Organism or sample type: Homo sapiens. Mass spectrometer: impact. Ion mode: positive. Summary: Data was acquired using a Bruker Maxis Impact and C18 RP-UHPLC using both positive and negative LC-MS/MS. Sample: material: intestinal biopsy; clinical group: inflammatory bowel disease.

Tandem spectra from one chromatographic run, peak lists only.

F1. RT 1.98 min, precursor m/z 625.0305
393.9686 | 2; 475.9902 | 3; 477.9856 | 4
540.0023 | 11; 558.0133 | 4; 622.0251 | 100
623.0281 | 17

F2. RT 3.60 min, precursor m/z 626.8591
86.0967 | 5; 120.0806 | 10; 129.1033 | 7
155.0845 | 2; 159.0909 | 3; 185.0921 | 3
187.1045 | 2; 201.1222 | 4; 212.1008 | 3
213.0883 | 2; 226.1539 | 3; 247.9327 | 3
289.9445 | 2; 297.1895 | 3; 401.2199 | 2
438.2633 | 2; 476.9903 | 2; 477.9937 | 6
478.9883 | 3; 540.0076 | 3; 541.0020 | 7
542.0130 | 9; 559.0171 | 3; 560.0235 | 4
622.0206 | 4; 623.0274 | 35; 624.0297 | 100
625.0305 | 17

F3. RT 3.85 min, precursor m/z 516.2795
129.1018 | 12; 173.1255 | 7; 513.2712 | 11
513.7747 | 6; 516.2798 | 100

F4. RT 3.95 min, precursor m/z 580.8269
110.0698 | 29; 120.0810 | 36; 129.1027 | 70
133.0833 | 51; 136.0781 | 25; 141.1027 | 32
144.0782 | 36; 159.0901 | 28; 166.0893 | 42
177.1121 | 42; 201.1242 | 34; 227.1020 | 38
579.3091 | 100

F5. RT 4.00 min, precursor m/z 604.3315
84.0816 | 3; 86.0969 | 3; 110.0715 | 6
120.0831 | 3; 129.1021 | 5; 133.0837 | 7
136.0745 | 6; 144.0753 | 5; 177.1112 | 3
601.3217 | 6; 601.8134 | 5; 604.3313 | 100

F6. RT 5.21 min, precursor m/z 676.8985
73.0302 | 11; 80.0556 | 14; 87.0450 | 24
89.0604 | 85; 102.0683 | 37; 113.0625 | 12
117.0910 | 6; 124.0801 | 67; 131.0676 | 8
133.0847 | 100; 134.0888 | 11; 137.0636 | 10
144.0757 | 28; 146.0949 | 29; 155.0997 | 16
159.1002 | 6; 166.0906 | 20; 168.1062 | 13
174.0740 | 5; 175.0911 | 13; 177.1129 | 53
188.1000 | 17; 199.0978 | 5; 199.1226 | 8
210.1145 | 9; 221.1381 | 19; 232.1262 | 7
233.0706 | 6; 251.0804 | 6; 254.1434 | 7
262.1245 | 6; 271.1251 | 5; 481.2570 | 6
569.3218 | 6; 656.3513 | 5; 657.3722 | 6

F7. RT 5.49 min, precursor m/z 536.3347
86.0973 | 5; 104.1077 | 21; 124.0790 | 5
184.0731 | 100; 185.0758 | 7; 536.3327 | 25

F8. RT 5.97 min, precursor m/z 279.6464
71.9514 | 7; 86.0968 | 22; 98.9845 | 8
104.1080 | 15; 110.9760 | 14; 118.9198 | 25
124.9993 | 74; 135.9221 | 8; 136.9314 | 18
139.0332 | 8; 149.0114 | 10; 154.9416 | 22
162.9468 | 8; 166.0643 | 10; 172.9522 | 20
180.9574 | 15; 181.0283 | 24; 184.0731 | 100
190.9594 | 10; 198.9672 | 16; 210.9684 | 7
216.9787 | 29; 240.0994 | 32

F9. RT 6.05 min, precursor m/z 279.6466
81.0713 | 4; 86.0973 | 12; 93.0717 | 3
95.0847 | 4; 98.9815 | 3; 104.1069 | 52
112.9907 | 27; 118.9203 | 13; 124.9996 | 25
130.0236 | 3; 131.0008 | 21; 136.9303 | 32
139.0310 | 15; 148.0388 | 3; 149.0109 | 11
154.9426 | 30; 162.9460 | 24; 163.0146 | 6
166.0641 | 3; 167.0201 | 4; 172.9519 | 16
180.9573 | 23; 184.0727 | 100; 185.0763 | 6
190.9628 | 13; 192.9576 | 4; 196.9504 | 3
198.9676 | 30; 210.9696 | 11; 214.9656 | 3
216.9775 | 19; 228.9762 | 14; 240.0281 | 3
240.0970 | 5; 246.9885 | 3; 254.9929 | 5

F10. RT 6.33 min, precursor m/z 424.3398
69.0687 | 3; 85.0294 | 45; 95.0835 | 4
97.1002 | 3; 144.1008 | 11; 184.0735 | 5
263.2326 | 4; 424.3411 | 100

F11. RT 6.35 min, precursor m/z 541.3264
86.0974 | 5; 104.1074 | 52; 105.1088 | 4
146.9809 | 23; 184.0724 | 8; 240.0999 | 4
254.9915 | 2; 339.2181 | 3; 339.2880 | 26
340.2887 | 4; 342.6508 | 2; 445.2677 | 2
475.2113 | 7; 485.2616 | 100; 486.2636 | 18
501.2247 | 3; 504.2739 | 4; 504.3435 | 11
505.3503 | 4; 511.7880 | 6; 512.2918 | 3
522.3489 | 2; 541.3217 | 8

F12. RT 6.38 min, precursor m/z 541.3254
104.1073 | 43; 146.9820 | 17; 184.0751 | 10
339.2903 | 25; 340.2905 | 6; 475.2094 | 5
485.2609 | 100; 486.2663 | 16; 504.3456 | 10
505.3413 | 6; 541.3290 | 5

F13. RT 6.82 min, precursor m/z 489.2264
136.9294 | 9; 150.9467 | 30; 154.9407 | 11
168.9567 | 45; 172.9535 | 5; 186.9658 | 57
190.9631 | 6; 204.9792 | 48; 206.9698 | 6
210.9716 | 6; 224.9832 | 31; 226.9986 | 5
228.9748 | 8; 242.9943 | 40; 245.0001 | 5
261.0048 | 13; 321.2074 | 12; 337.2053 | 8
339.2206 | 31; 340.2242 | 7; 343.0869 | 5
357.2304 | 9; 358.2332 | 5; 415.1842 | 5
433.1991 | 24; 434.2071 | 6; 445.2640 | 5
451.2107 | 9; 457.2036 | 13; 457.6994 | 6
458.1965 | 5; 471.2192 | 12; 475.2122 | 55
476.2130 | 14; 487.3586 | 100; 489.2235 | 21

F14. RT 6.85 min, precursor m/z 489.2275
136.9317 | 3; 150.9465 | 12; 168.9574 | 21
186.9679 | 21; 204.9781 | 27; 206.9739 | 5
210.9662 | 6; 224.9834 | 13; 228.9772 | 3
242.9924 | 22; 261.0068 | 6; 320.3276 | 3
321.2072 | 3; 339.2163 | 13; 340.2217 | 4
350.1003 | 3; 357.2306 | 4; 392.9300 | 3
433.1992 | 9; 434.2028 | 4; 451.2095 | 3
471.2162 | 8; 475.2113 | 21; 476.2144 | 6
487.3578 | 100; 489.2234 | 12

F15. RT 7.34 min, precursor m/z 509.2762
453.2141 | 14; 509.2787 | 100

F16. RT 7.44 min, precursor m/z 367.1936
105.0014 | 5; 205.0371 | 5; 209.0490 | 9
289.1082 | 5; 329.1413 | 5; 367.1922 | 100

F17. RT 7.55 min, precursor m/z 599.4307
319.1925 | 22; 320.1965 | 5; 337.2039 | 100
338.2087 | 16; 355.2125 | 12

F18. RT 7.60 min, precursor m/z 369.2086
146.9943 | 5; 229.0741 | 5; 369.2059 | 100

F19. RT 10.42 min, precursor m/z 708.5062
363.1657 | 2; 439.2018 | 16; 440.2071 | 6
495.2646 | 60; 496.2681 | 21; 497.2705 | 5
551.3236 | 90; 552.3264 | 35; 553.3286 | 6
607.3870 | 100; 608.3923 | 47; 609.3949 | 12
663.4493 | 84; 664.4542 | 42; 665.4599 | 9
708.5081 | 3

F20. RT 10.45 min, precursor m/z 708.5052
190.9060 | 5; 439.1967 | 8; 495.2619 | 74
496.2679 | 31; 551.3245 | 95; 552.3259 | 35
553.3245 | 7; 607.3879 | 100; 608.3911 | 43
609.3990 | 9; 663.4489 | 82; 664.4474 | 43
665.4472 | 11
